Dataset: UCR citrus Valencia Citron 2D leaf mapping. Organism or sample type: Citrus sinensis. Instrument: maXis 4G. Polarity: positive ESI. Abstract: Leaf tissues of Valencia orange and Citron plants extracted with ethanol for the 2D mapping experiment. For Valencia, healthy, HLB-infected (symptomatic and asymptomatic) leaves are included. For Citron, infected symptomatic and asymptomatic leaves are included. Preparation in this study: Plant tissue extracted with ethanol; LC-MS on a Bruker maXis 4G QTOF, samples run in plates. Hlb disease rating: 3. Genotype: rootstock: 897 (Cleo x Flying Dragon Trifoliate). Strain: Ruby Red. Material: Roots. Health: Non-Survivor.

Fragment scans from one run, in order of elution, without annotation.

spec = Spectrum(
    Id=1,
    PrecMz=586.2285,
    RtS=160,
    mz=np.array([380.1687, 207.0661, 586.2280, 218.1186, 175.0392, 381.1758, 261.0760, 423.1250, 345.0891, 148.0774, 336.1410, 199.0367, 583.1635, 127.0366, 584.1921, 375.0748, 147.0425, 227.0676, 509.5376, 117.0555, 243.0983, 324.1180, 474.7554, 541.2038, 344.1348, 361.1974, 433.1071, 205.0893, 268.9978, 208.0508, 424.1354, 473.1913, 565.2719, 207.1393, 255.1279, 283.0515]),
    I=np.array([100, 95, 87, 79, 43, 39, 39, 28, 19, 18, 18, 17, 17, 17, 16, 15, 15, 15, 15, 14, 14, 14, 14, 14, 14, 13, 13, 13, 13, 12, 12, 12, 12, 12, 12, 12])
)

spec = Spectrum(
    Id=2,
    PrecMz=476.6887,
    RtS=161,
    mz=np.array([476.6869, 444.6903, 445.1868, 130.0640, 445.6862, 229.0836, 441.3027, 381.6583, 469.6835, 402.1687, 415.1107, 389.1822, 474.1079, 259.1008, 195.0087, 352.1101, 431.1760, 436.1916, 175.0351, 287.0901, 150.0672, 373.6695, 381.1391, 384.4435, 430.6879, 437.1873, 149.0496, 468.1578, 343.0872, 363.1274, 343.8807, 289.1318, 382.1251, 330.1311, 343.1445, 366.1463]),
    I=np.array([100, 60, 22, 8, 7, 6, 6, 5, 5, 5, 5, 5, 5, 4, 4, 4, 4, 4, 4, 4, 4, 4, 4, 4, 4, 4, 3, 3, 3, 3, 3, 3, 3, 3, 3, 3])
)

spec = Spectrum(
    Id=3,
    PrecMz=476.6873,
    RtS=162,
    mz=np.array([476.6858, 444.6876, 445.1876, 130.0648, 263.0865, 436.1723, 265.1000, 380.1681, 402.1326, 388.1556, 204.0712, 445.6730, 352.1484, 203.0716, 387.1719, 237.0252, 355.0452, 359.0670, 191.0296, 298.0770, 261.0749, 322.1325, 446.6867, 430.0675, 430.8956, 279.0358, 413.1733, 219.1216, 469.6999, 383.1135, 218.0760, 386.6548, 406.0973, 427.6594, 156.0072, 261.9801]),
    I=np.array([100, 36, 24, 13, 7, 7, 7, 7, 6, 5, 5, 5, 4, 4, 4, 4, 4, 4, 4, 4, 4, 4, 3, 3, 3, 3, 3, 3, 3, 3, 3, 3, 3, 3, 3, 3])
)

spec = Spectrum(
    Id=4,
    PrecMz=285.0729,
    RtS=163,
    mz=np.array([285.0708, 246.9002, 263.0716, 264.0813, 267.9465, 183.0981, 128.9835, 170.1540, 191.0324, 282.0932, 163.1086, 105.0367, 117.0118, 136.0834, 232.0471, 107.0441, 260.9278, 150.1330, 158.0596, 262.9388, 187.0103, 242.0730, 244.0690, 265.0262, 283.2896, 174.9692, 276.8828, 85.0288, 265.0559, 268.1287, 280.9615, 137.1245, 224.0795, 234.9510, 149.0967, 207.0621]),
    I=np.array([100, 14, 13, 13, 10, 10, 10, 10, 10, 9, 9, 8, 8, 7, 7, 7, 7, 7, 7, 7, 6, 6, 6, 6, 6, 6, 6, 6, 6, 6, 6, 5, 5, 5, 5, 5])
)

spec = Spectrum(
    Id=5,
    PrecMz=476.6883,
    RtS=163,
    mz=np.array([476.6905, 445.1917, 207.0630, 444.6916, 130.0636, 290.1042, 373.7763, 380.6704, 237.0284, 459.0690, 402.6519, 317.1324, 444.8335, 474.1936, 231.1125, 381.6787, 443.4951, 456.4409, 158.9943, 221.0825, 213.0840, 243.1109, 469.1656, 122.0586, 273.0907, 284.1929, 295.1064, 122.9940, 194.9709, 204.0749, 277.1064, 254.1064, 257.0594, 361.4427, 176.0420, 219.1030]),
    I=np.array([100, 40, 25, 24, 21, 16, 15, 15, 13, 13, 12, 12, 11, 11, 11, 11, 11, 11, 10, 10, 10, 10, 10, 10, 10, 10, 10, 9, 9, 9, 9, 9, 9, 9, 9, 9])
)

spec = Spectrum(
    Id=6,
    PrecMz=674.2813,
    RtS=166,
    mz=np.array([674.2795, 213.0910, 375.1430, 121.0682, 357.1320, 196.0825, 207.0645, 170.0753, 358.1410, 171.0433, 195.0814, 664.2142, 123.0817, 122.0553, 198.0669, 138.0858, 257.1226, 185.0569, 322.0939, 537.1892, 161.0633, 215.1028, 303.0825, 345.1137, 492.3122, 157.1007, 211.0953, 321.9043, 214.0928, 222.0814, 287.0779, 290.0943, 339.0627, 657.2751, 494.5739, 541.1899]),
    I=np.array([100, 65, 15, 14, 10, 10, 9, 8, 8, 7, 7, 7, 6, 6, 6, 5, 5, 5, 5, 5, 5, 4, 4, 4, 4, 4, 4, 4, 4, 4, 4, 4, 4, 4, 4, 4])
)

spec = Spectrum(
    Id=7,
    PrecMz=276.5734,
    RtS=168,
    mz=np.array([207.0659, 175.0383, 203.0201, 256.0571, 147.0436, 265.0674, 222.0488, 179.0222, 161.0108, 234.9526, 221.0343, 143.0033, 177.0056, 185.0124, 252.9654, 242.0594, 263.0421, 119.0484, 98.9723, 208.0719, 157.0383, 116.9854, 148.0484, 201.0550, 124.9909, 237.0249, 195.0155, 204.0360, 245.0361, 176.0427, 158.9956, 231.0511, 120.0535, 274.0685, 110.9745, 208.0500]),
    I=np.array([100, 43, 39, 36, 32, 29, 19, 18, 18, 18, 17, 15, 12, 11, 10, 10, 9, 9, 8, 7, 7, 6, 6, 5, 5, 5, 5, 5, 5, 5, 4, 4, 4, 4, 4, 4])
)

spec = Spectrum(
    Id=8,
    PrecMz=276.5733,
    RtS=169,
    mz=np.array([207.0633, 234.9517, 222.0470, 203.0248, 256.0623, 175.0369, 231.0552, 116.9875, 161.0108, 124.9888, 147.0428, 185.0104, 234.9051, 252.9646, 265.0335, 257.9644, 142.9920, 263.0361, 119.0453, 201.0076, 236.9485, 245.0511, 177.0072, 165.0374, 179.0214, 247.0868, 257.0745, 259.0790, 274.0699, 224.0628, 215.0271, 200.0048, 201.0324, 270.9772, 211.9817, 252.9033]),
    I=np.array([100, 71, 60, 58, 52, 36, 34, 32, 21, 21, 20, 19, 17, 16, 15, 15, 14, 13, 13, 13, 13, 12, 11, 11, 10, 10, 10, 10, 10, 9, 9, 9, 9, 9, 8, 8])
)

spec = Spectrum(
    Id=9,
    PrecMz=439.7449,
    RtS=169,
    mz=np.array([439.7460, 110.0735, 369.2096, 312.6658, 86.0947, 187.1087, 350.1526, 246.1018, 276.1069, 178.1370, 159.1170, 180.0906, 383.7097, 263.0899, 161.0224, 175.0415, 245.0684, 362.2392, 437.6596, 195.0780, 398.1772, 162.0112, 177.0500, 247.0599, 396.6676, 207.0663, 215.1022, 370.8977, 432.8048, 212.1104, 371.0616, 120.0523, 198.9945, 272.0534, 317.0421, 332.8493]),
    I=np.array([100, 36, 30, 29, 27, 25, 19, 17, 17, 16, 15, 15, 15, 14, 14, 14, 14, 14, 12, 12, 12, 11, 11, 11, 11, 11, 11, 11, 11, 10, 10, 10, 10, 10, 10, 10])
)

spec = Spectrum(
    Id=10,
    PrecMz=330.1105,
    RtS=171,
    mz=np.array([298.0906, 307.1011, 316.0993, 149.0596, 219.0174, 231.1024, 237.0253, 289.0851, 234.0677, 328.1627, 85.0261, 305.0618, 208.0520, 225.0546, 270.0793, 98.9722, 175.0381, 215.8590, 284.1439, 181.0504, 241.0189, 115.0508, 129.0548, 321.0491, 171.0494, 212.0203, 306.0687, 85.0061, 158.9849, 110.9726, 232.0972, 272.0577, 286.8947, 260.2677, 189.0582, 195.0555]),
    I=np.array([100, 81, 73, 52, 36, 31, 26, 26, 22, 22, 21, 21, 20, 19, 17, 15, 15, 14, 14, 13, 13, 12, 12, 12, 12, 12, 12, 12, 12, 11, 11, 11, 11, 11, 10, 10])
)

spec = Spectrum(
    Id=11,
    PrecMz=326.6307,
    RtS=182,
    mz=np.array([274.0959, 243.0946, 252.1003, 265.0905, 97.0266, 283.1044, 237.0970, 234.0918, 285.1143, 228.0899, 95.0480, 97.9905, 208.0735, 256.0853, 187.0719, 199.0902, 261.1041, 295.1117, 220.0845, 219.0822, 178.0647, 190.0018, 229.1004, 273.1100, 221.1045, 189.0687, 229.0549, 212.0892, 243.0660, 209.0840, 225.0890, 84.9590, 239.0748, 227.0901, 277.1111]),
    I=np.array([100, 68, 36, 32, 32, 31, 27, 26, 26, 25, 25, 21, 21, 20, 18, 18, 17, 16, 16, 15, 14, 14, 14, 14, 14, 13, 13, 12, 12, 12, 11, 11, 11, 10, 10])
)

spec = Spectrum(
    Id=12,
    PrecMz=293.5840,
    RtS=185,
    mz=np.array([105.0327, 224.1064, 261.0233, 219.0184, 157.0182, 243.0155, 177.0066, 175.0286, 201.0071, 106.0381, 253.0927, 237.0260, 116.9841, 235.0465, 249.0614, 224.0609, 150.9415, 195.0126, 271.1077, 237.1090, 191.0558, 205.0410, 217.0316, 233.1562, 252.0009, 140.9884, 284.0462, 130.0720, 109.0158, 158.9928, 225.1087, 251.9212, 161.0081, 162.9763, 187.0239, 236.9892]),
    I=np.array([100, 37, 17, 17, 14, 12, 12, 10, 10, 9, 9, 9, 8, 8, 8, 7, 7, 7, 7, 6, 6, 6, 6, 6, 6, 6, 6, 6, 5, 5, 5, 5, 5, 5, 5, 5])
)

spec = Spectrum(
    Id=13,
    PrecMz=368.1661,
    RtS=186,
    mz=np.array([368.1669, 359.1584, 350.1545, 359.6589, 360.1691, 237.0264, 121.0983, 230.0418, 350.6541, 227.0887, 259.0505, 299.1098, 335.1472, 207.0574, 327.1588, 351.1892, 277.1103, 282.1085, 341.1703, 351.1310, 196.0407, 252.1943, 120.0503, 362.2001, 98.9738, 165.0864, 220.0846, 308.1041, 309.9038, 195.0975, 211.0721, 227.0623, 229.0919, 231.0348, 254.0822, 109.0627]),
    I=np.array([100, 69, 26, 12, 11, 11, 10, 9, 9, 8, 7, 7, 6, 6, 6, 6, 6, 6, 6, 6, 6, 6, 5, 5, 5, 5, 5, 5, 5, 5, 5, 5, 5, 5, 5, 4])
)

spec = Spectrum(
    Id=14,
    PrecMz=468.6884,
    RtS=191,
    mz=np.array([468.6889, 130.0643, 460.1752, 466.1340, 289.0547, 304.0805, 419.1641, 131.0690, 445.6885, 396.1550, 381.1587, 413.1723, 343.1025, 276.1016, 461.1817, 460.6771, 230.9974, 271.0424, 241.0314, 288.0463, 367.1014, 456.1095, 130.0942, 410.1073, 340.0700, 382.2671, 404.1412, 239.0669, 355.1475, 371.1482, 423.1061, 459.6747, 466.0992, 252.0689, 277.0952, 446.1964]),
    I=np.array([100, 15, 6, 5, 4, 4, 3, 3, 3, 3, 3, 2, 2, 2, 2, 2, 2, 2, 2, 2, 2, 2, 2, 2, 2, 2, 2, 2, 2, 2, 2, 2, 2, 2, 2, 2])
)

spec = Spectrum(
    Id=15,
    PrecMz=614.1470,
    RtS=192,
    mz=np.array([273.0538, 289.0525, 189.0555, 249.0354, 614.1439, 231.0425, 175.0368, 207.0642, 247.0395, 274.0650, 581.1334, 596.1472, 305.0316, 227.0623, 327.1201, 246.0786, 339.2209, 521.0966, 269.0839, 330.8147, 243.1119, 391.0500, 580.1325, 363.1629, 242.9995, 426.9872, 131.0490, 152.0649, 193.0087, 481.1114, 612.3689, 196.1283, 287.0865, 434.0968, 177.0336, 210.0096]),
    I=np.array([100, 77, 59, 55, 46, 41, 30, 29, 28, 27, 26, 25, 24, 24, 24, 23, 23, 19, 17, 17, 16, 16, 16, 15, 15, 15, 14, 14, 14, 14, 14, 14, 14, 14, 14, 14])
)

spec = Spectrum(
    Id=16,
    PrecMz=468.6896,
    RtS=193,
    mz=np.array([468.6899, 460.1786, 130.0641, 460.6956, 302.0724, 180.9948, 303.1443, 306.1234, 285.0625, 357.0664, 433.6904, 455.6921, 455.1992, 231.0036, 397.1500, 203.1164, 221.1667, 252.0718, 406.6522, 425.2040, 226.9194, 237.0938, 256.0883, 391.1010, 419.6515, 454.6957, 107.0827, 235.1548, 442.0462, 89.0611, 287.1225, 287.1555, 288.9173, 372.9418, 467.1720, 336.1374]),
    I=np.array([100, 12, 11, 6, 5, 5, 5, 5, 4, 4, 4, 4, 4, 4, 4, 3, 3, 3, 3, 3, 3, 3, 3, 3, 3, 3, 3, 3, 3, 3, 3, 3, 3, 3, 3, 3])
)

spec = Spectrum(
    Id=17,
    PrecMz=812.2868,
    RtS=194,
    mz=np.array([789.2674, 807.2786, 790.2671, 808.2794, 729.2398, 571.2562, 789.1876, 553.2551, 812.2925, 509.2574, 407.2088, 291.0121, 701.2002, 224.1058, 527.2699, 791.2692, 377.0800, 545.2721, 447.1223, 669.2190, 165.0886, 173.1326, 214.9582, 599.2202, 581.2130, 263.1342, 792.2904, 599.1672, 395.1889, 210.0585, 543.2465, 207.0627, 537.1976, 641.2159, 176.0685, 441.1869]),
    I=np.array([100, 82, 24, 18, 17, 15, 11, 10, 10, 10, 8, 8, 8, 8, 7, 7, 7, 7, 7, 7, 7, 7, 7, 7, 6, 6, 6, 6, 6, 6, 6, 6, 6, 6, 5, 5])
)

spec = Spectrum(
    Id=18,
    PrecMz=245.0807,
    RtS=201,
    mz=np.array([245.0830, 189.0539, 203.0721, 187.0366, 210.0732, 128.0608, 219.0784, 190.0657, 144.0643, 163.0335, 184.9758, 230.9295, 147.0794, 164.0226, 176.0729, 196.9690, 218.9274, 201.0776, 203.0296, 215.0628, 232.7366, 182.9847, 195.0347, 207.0206, 159.0824, 215.0316, 185.0457, 176.0430, 212.0489, 174.0612, 201.0449, 230.0237, 131.0518, 231.0548, 188.0505, 229.9104]),
    I=np.array([100, 33, 28, 15, 15, 11, 9, 9, 8, 8, 8, 8, 7, 7, 7, 7, 7, 6, 6, 6, 6, 6, 6, 6, 5, 5, 5, 5, 5, 5, 5, 5, 4, 4, 3, 3])
)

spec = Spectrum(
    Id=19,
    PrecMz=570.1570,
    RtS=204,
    mz=np.array([404.0940, 552.1464, 226.0526, 177.0326, 275.0524, 405.0989, 147.0419, 570.1580, 553.1494, 406.0898, 329.0624, 172.0244, 306.0730, 130.0469, 245.0650, 131.0469, 179.0479, 554.1531, 308.0917, 132.0562, 148.0492, 119.0499, 180.0482, 128.9858]),
    I=np.array([100, 76, 33, 25, 21, 20, 19, 19, 17, 10, 8, 6, 6, 6, 5, 5, 5, 5, 5, 4, 4, 4, 3, 3])
)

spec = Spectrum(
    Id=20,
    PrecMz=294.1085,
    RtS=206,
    mz=np.array([294.1107, 202.0872, 274.1464, 167.0426, 172.0882, 284.0546, 175.0360, 193.9472, 220.0897, 241.1075, 245.0862, 253.0862, 264.0354, 219.0159, 105.0346, 180.0411, 206.9844, 259.1824, 209.0914, 189.0465, 250.9775, 155.0665, 282.1039, 159.1214, 243.1038, 206.0673, 233.0407, 156.0955, 165.0358, 257.0767, 274.1122, 242.0405, 279.0644, 251.0505, 227.1314, 144.0182]),
    I=np.array([100, 10, 9, 8, 8, 6, 6, 6, 6, 6, 6, 6, 6, 6, 6, 6, 6, 6, 5, 5, 5, 5, 5, 5, 4, 4, 4, 4, 4, 4, 4, 4, 4, 4, 3, 3])
)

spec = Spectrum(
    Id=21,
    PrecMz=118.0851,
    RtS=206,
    mz=np.array([118.0849, 78.9961]),
    I=np.array([100, 6])
)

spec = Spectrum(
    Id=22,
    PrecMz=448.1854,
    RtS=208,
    mz=np.array([448.1852, 203.0716, 367.1551, 199.1140, 127.0391, 175.0396, 203.1794, 390.1762, 426.1035, 267.1559, 222.0323, 128.0595, 270.1181, 349.2151, 386.0921, 187.0374, 445.1585, 145.0447, 288.0923, 387.1100, 149.0573, 185.0952, 220.0761, 200.1104, 261.0812, 416.0254, 216.0613, 245.0929, 284.0991, 336.1568, 129.0718, 202.0347, 215.0451, 259.0932, 273.0545, 310.0750]),
    I=np.array([100, 38, 28, 26, 16, 13, 12, 9, 9, 8, 8, 7, 7, 7, 7, 7, 7, 7, 6, 6, 6, 6, 6, 6, 6, 6, 6, 6, 6, 6, 6, 6, 6, 6, 6, 6])
)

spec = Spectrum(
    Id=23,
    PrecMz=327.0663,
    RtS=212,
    mz=np.array([265.0800, 327.0693, 239.0711, 285.1093, 297.1085, 271.0832, 325.1748, 235.0738, 253.0868, 315.0759, 228.0783, 273.1132, 266.0867, 82.1132, 325.1048, 273.7509, 241.0668, 259.0518, 291.8959, 106.8878, 134.0585, 159.1188, 263.0076, 222.0789, 297.1648, 243.9721, 195.0686, 295.1031, 95.0492, 219.0845, 225.0635, 278.9969, 177.0632, 211.0529, 214.0776, 312.0600]),
    I=np.array([100, 67, 59, 47, 39, 37, 34, 26, 26, 25, 24, 24, 24, 23, 23, 22, 21, 20, 20, 19, 19, 19, 19, 18, 18, 17, 17, 17, 16, 16, 16, 16, 16, 16, 16, 16])
)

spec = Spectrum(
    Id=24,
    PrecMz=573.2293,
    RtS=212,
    mz=np.array([573.2300, 459.2054, 529.2412, 399.1809, 477.2064, 207.0671, 556.2177, 433.2060, 478.2248, 469.2269, 287.1183, 298.1552, 570.1900, 453.6900, 460.0831, 513.2048, 381.1675, 420.7033, 452.1447, 460.1966, 399.2154, 434.4376, 525.0994, 271.1083, 407.2181, 514.5842, 174.0172, 453.1836, 167.0733, 570.1458, 202.0577, 253.1129, 86.0578, 239.0916, 297.1495, 335.0948]),
    I=np.array([100, 10, 8, 8, 8, 6, 6, 6, 6, 6, 5, 4, 4, 4, 4, 4, 4, 4, 4, 4, 4, 4, 4, 3, 3, 3, 3, 3, 3, 3, 3, 3, 3, 3, 3, 3])
)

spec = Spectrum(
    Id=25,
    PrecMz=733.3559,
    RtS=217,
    mz=np.array([692.3387, 376.6687, 733.3564, 714.3835, 354.6531, 715.3842, 693.3455, 664.3461, 377.1702, 708.3678, 355.1532, 169.1326, 197.1281, 387.2338, 696.3770, 468.2194, 518.2631, 550.3000, 355.6603, 716.3902, 709.3645, 597.2963, 607.3158, 711.3471, 665.3415, 615.3132, 340.6678, 718.3569, 170.1376, 417.2161, 377.6705, 235.1443, 512.2504, 341.1681, 567.2897, 519.2676]),
    I=np.array([100, 84, 78, 64, 40, 36, 35, 32, 25, 18, 17, 16, 15, 13, 11, 11, 10, 9, 8, 8, 8, 7, 7, 7, 6, 6, 6, 5, 5, 5, 5, 5, 5, 5, 4, 4])
)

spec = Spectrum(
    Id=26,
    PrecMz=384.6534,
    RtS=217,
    mz=np.array([105.0325, 384.6558, 363.1434, 106.0380, 105.0157, 383.0709, 378.7934, 253.0384, 229.0927, 349.1403, 310.1212, 333.1523, 213.9768, 275.9728, 346.8685, 236.1188, 240.0658, 280.1097, 290.0452, 312.1124, 340.1260, 180.0608, 353.1459, 263.1062, 362.1591, 107.0477, 133.0606, 185.0418, 221.0870, 344.1019, 348.1395, 92.8790, 240.0297, 336.1169, 367.2626, 293.0426]),
    I=np.array([100, 82, 16, 15, 14, 14, 13, 11, 10, 10, 9, 9, 9, 9, 8, 8, 8, 8, 8, 8, 8, 8, 8, 8, 8, 7, 7, 7, 7, 7, 7, 7, 7, 7, 7, 6])
)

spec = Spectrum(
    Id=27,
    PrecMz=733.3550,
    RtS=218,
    mz=np.array([692.3334, 714.3882, 693.3359, 715.3833, 376.6678, 664.3469, 354.6555, 733.3500, 197.1272, 377.1758, 169.1338, 518.2542, 708.3599, 468.2297, 716.3920, 694.2848, 697.3826, 458.1367, 355.1544, 367.6677, 615.3025, 479.2208, 502.2674, 459.2700, 567.2736, 215.1501, 665.3625, 696.3681, 536.7086, 145.0457, 305.1549, 207.0626, 512.6688, 718.3782, 203.0473, 555.1561]),
    I=np.array([100, 62, 34, 34, 32, 21, 21, 19, 16, 11, 10, 10, 9, 8, 8, 8, 8, 7, 7, 7, 7, 7, 7, 7, 7, 6, 6, 6, 6, 6, 6, 6, 6, 5, 5, 5])
)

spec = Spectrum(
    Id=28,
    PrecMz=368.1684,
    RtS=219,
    mz=np.array([368.1717, 360.1692, 207.0658, 275.1072, 337.1612, 339.9463, 359.6508, 366.1498, 360.6747, 350.1566, 270.1414, 355.0729, 283.1285, 82.0357, 355.1599, 97.0327, 187.1663, 205.0041, 223.0395, 234.1462, 256.0898, 273.1089, 107.0795, 294.0777, 295.1318, 313.1451, 328.0764, 267.1301, 308.1560, 145.0504, 212.1277, 218.0312, 314.6642, 83.0504, 201.0232, 234.1010]),
    I=np.array([100, 31, 26, 24, 24, 21, 20, 20, 20, 19, 17, 17, 17, 16, 16, 16, 16, 15, 15, 15, 15, 15, 14, 14, 14, 14, 14, 13, 13, 13, 13, 13, 13, 12, 12, 12])
)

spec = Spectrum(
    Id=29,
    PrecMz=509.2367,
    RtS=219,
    mz=np.array([509.2405, 289.0571, 189.0570, 176.0705, 243.0984, 244.1291, 226.1182, 213.0921, 85.0283, 262.1435, 259.0833, 261.1032, 281.0670, 347.1067, 486.1645, 146.0634, 203.0487, 493.1524, 344.0981, 507.6613, 507.0251, 229.0946, 321.0907, 376.6590, 506.3004, 245.1384, 345.2053, 392.0873, 217.1232, 258.1385, 321.0314, 436.1132, 492.1629, 165.0573, 291.0369, 428.8633]),
    I=np.array([100, 44, 33, 32, 30, 28, 26, 24, 23, 18, 17, 17, 17, 17, 17, 17, 17, 16, 16, 16, 15, 14, 14, 14, 14, 13, 13, 13, 13, 13, 13, 13, 13, 12, 12, 12])
)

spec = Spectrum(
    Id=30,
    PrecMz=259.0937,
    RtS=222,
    mz=np.array([259.0948, 243.0528, 215.0562, 229.0497, 252.9517, 244.0536, 205.0510, 230.0800, 186.0561, 226.1221, 234.9539, 174.0557, 201.0388, 214.0515, 217.0496, 184.0751, 203.0323, 216.0677, 216.0382, 253.9505, 181.9697, 149.1343, 198.9855, 236.9100]),
    I=np.array([100, 69, 16, 16, 12, 9, 7, 7, 6, 6, 4, 4, 3, 3, 3, 3, 3, 3, 3, 3, 2, 2, 2, 2])
)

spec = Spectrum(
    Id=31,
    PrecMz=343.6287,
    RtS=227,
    mz=np.array([259.1081, 116.9867, 272.1045, 258.0367, 157.1004, 195.0157, 280.1190, 250.0811, 250.1022, 207.1073, 218.0802, 300.0464, 238.0934, 268.1195, 245.0901, 301.0549, 220.1007, 302.0580, 239.1800, 197.1301, 293.1144, 205.0095, 262.0534, 272.0614, 286.0289, 196.0854, 302.1321, 235.0704, 201.0910, 246.0496, 263.1043, 106.0796, 201.0649, 299.1577, 215.0808, 221.1536]),
    I=np.array([100, 72, 40, 39, 35, 32, 30, 28, 28, 27, 26, 26, 24, 24, 23, 23, 23, 23, 22, 21, 21, 21, 21, 21, 20, 19, 19, 19, 18, 18, 18, 18, 18, 18, 17, 16])
)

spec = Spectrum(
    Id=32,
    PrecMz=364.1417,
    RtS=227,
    mz=np.array([259.1093, 98.9734, 302.1078, 341.1262, 116.9850, 229.0993, 215.0812, 280.1205, 227.0991, 263.0946, 250.1051, 289.1181, 157.1021, 228.0938, 293.1084, 272.1023, 198.0714, 220.0867, 271.1074, 310.1349, 223.0146, 221.0995, 226.0958, 262.9044, 238.0992, 173.0964, 301.1342, 197.0727, 273.0585, 241.0972, 319.2022, 183.1126, 262.1042, 342.1195, 345.0826, 199.0761]),
    I=np.array([100, 78, 70, 62, 49, 49, 45, 37, 36, 36, 35, 35, 33, 33, 32, 28, 27, 27, 24, 24, 23, 23, 22, 21, 21, 20, 20, 19, 19, 19, 18, 18, 18, 18, 17, 17])
)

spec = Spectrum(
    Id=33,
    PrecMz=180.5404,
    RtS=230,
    mz=np.array([169.0346, 178.0388, 113.9657, 133.0124, 148.0471, 161.0202, 160.0257, 171.0284, 137.0417, 149.0133, 160.1564, 175.0369, 138.9625, 176.9760, 158.0359, 168.0151, 129.0320, 168.0461, 131.0470]),
    I=np.array([100, 31, 13, 10, 10, 9, 9, 9, 7, 7, 7, 7, 6, 6, 6, 6, 5, 5, 4])
)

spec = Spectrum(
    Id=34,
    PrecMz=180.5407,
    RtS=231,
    mz=np.array([169.0327, 178.0383, 160.0265, 158.9797, 149.0202, 177.0244, 161.0171, 151.0245, 124.0750, 168.0357, 170.9659, 161.0614, 174.9903, 84.9594, 157.9775, 158.0360, 141.9546]),
    I=np.array([100, 42, 22, 10, 10, 9, 8, 8, 7, 7, 6, 6, 6, 6, 6, 5, 4])
)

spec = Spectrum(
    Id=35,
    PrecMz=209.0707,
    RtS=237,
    mz=np.array([97.9906, 184.9709, 155.0907, 186.0698, 189.0496, 84.9601, 204.9763, 119.0489, 200.0641, 185.0414, 159.0438, 198.0591, 143.0849, 177.0487, 187.9365, 186.1605, 151.1110, 197.0211, 201.0498, 134.0120, 191.1243, 205.1332, 131.0521, 141.0671, 148.0100, 143.9990, 154.9918, 184.9445, 186.0298, 160.0435, 113.9614, 133.0631, 140.9735]),
    I=np.array([100, 77, 55, 51, 51, 50, 42, 38, 37, 35, 33, 33, 29, 29, 28, 27, 26, 26, 26, 25, 24, 24, 23, 23, 23, 20, 20, 20, 20, 18, 17, 13, 13])
)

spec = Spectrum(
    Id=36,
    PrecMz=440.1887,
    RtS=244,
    mz=np.array([440.1864, 359.1687, 97.0254, 386.8743, 261.1109, 434.1878, 85.0298, 161.0736, 323.1149, 350.1588, 393.8669, 371.1872, 383.1300, 300.2751, 244.1537, 346.0510, 360.1637, 238.1406, 319.0895, 396.0300, 123.0434, 339.6611, 414.9085, 349.7693, 382.3381, 404.1965, 174.1315, 370.8603, 217.0523, 276.1275, 417.0544, 127.0329, 181.0849, 193.0700, 368.8844, 267.1236]),
    I=np.array([100, 13, 11, 10, 9, 9, 9, 9, 9, 9, 9, 8, 8, 8, 8, 8, 8, 7, 7, 7, 7, 7, 7, 7, 7, 7, 6, 6, 6, 6, 6, 6, 6, 6, 6, 5])
)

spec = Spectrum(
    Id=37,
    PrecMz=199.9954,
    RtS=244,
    mz=np.array([199.9957, 176.9798, 185.0486, 158.9697, 106.9921, 138.9623, 116.9722, 155.0984, 165.0331, 172.0223, 195.9915, 124.9980, 193.9754, 140.9599, 174.9763, 135.9472, 173.0565, 194.9893, 158.0057]),
    I=np.array([100, 47, 23, 16, 11, 11, 10, 10, 10, 9, 9, 9, 9, 7, 7, 7, 6, 6, 5])
)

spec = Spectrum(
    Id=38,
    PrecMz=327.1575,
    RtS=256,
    mz=np.array([327.1533, 297.1095, 281.0805, 259.1018, 307.1428, 271.0966, 242.0920, 157.0635, 207.0671, 285.0794, 217.0518, 263.2289, 282.9988, 269.1110, 280.9580, 243.1074, 181.0671, 191.0547, 241.0829, 269.0753, 271.0215, 214.0735, 217.1167, 283.1018, 309.8869, 310.0461, 244.0713, 255.0649, 251.0747, 235.0253, 268.0510, 285.1122, 316.0919, 253.0852, 205.0709, 281.1191]),
    I=np.array([100, 31, 28, 22, 18, 18, 14, 12, 10, 9, 9, 9, 9, 8, 8, 8, 8, 8, 8, 8, 8, 7, 7, 7, 7, 7, 7, 7, 6, 6, 6, 6, 6, 6, 5, 5])
)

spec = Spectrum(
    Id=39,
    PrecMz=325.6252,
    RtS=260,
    mz=np.array([291.0929, 183.0806, 281.1171, 255.0612, 216.0883, 271.0920, 239.0695, 238.0840, 297.1238, 224.0890, 281.6866, 284.0905, 123.0586, 260.0972, 161.0742, 199.0663, 311.0857, 189.0719, 241.0493, 243.1190, 264.0845, 285.1160, 156.0584, 162.0423, 237.0925, 268.0667, 189.0495, 225.0995, 238.0588, 292.0956, 201.0680, 231.0904, 278.9232, 121.1068, 210.0896, 272.1097]),
    I=np.array([100, 56, 48, 42, 41, 40, 38, 36, 36, 34, 32, 32, 30, 28, 28, 28, 27, 26, 26, 23, 23, 23, 22, 22, 22, 22, 21, 21, 21, 21, 21, 21, 21, 20, 20, 19])
)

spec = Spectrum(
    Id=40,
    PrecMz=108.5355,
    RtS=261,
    mz=np.array([87.0004, 96.0091, 82.9979, 98.9103]),
    I=np.array([100, 94, 50, 48])
)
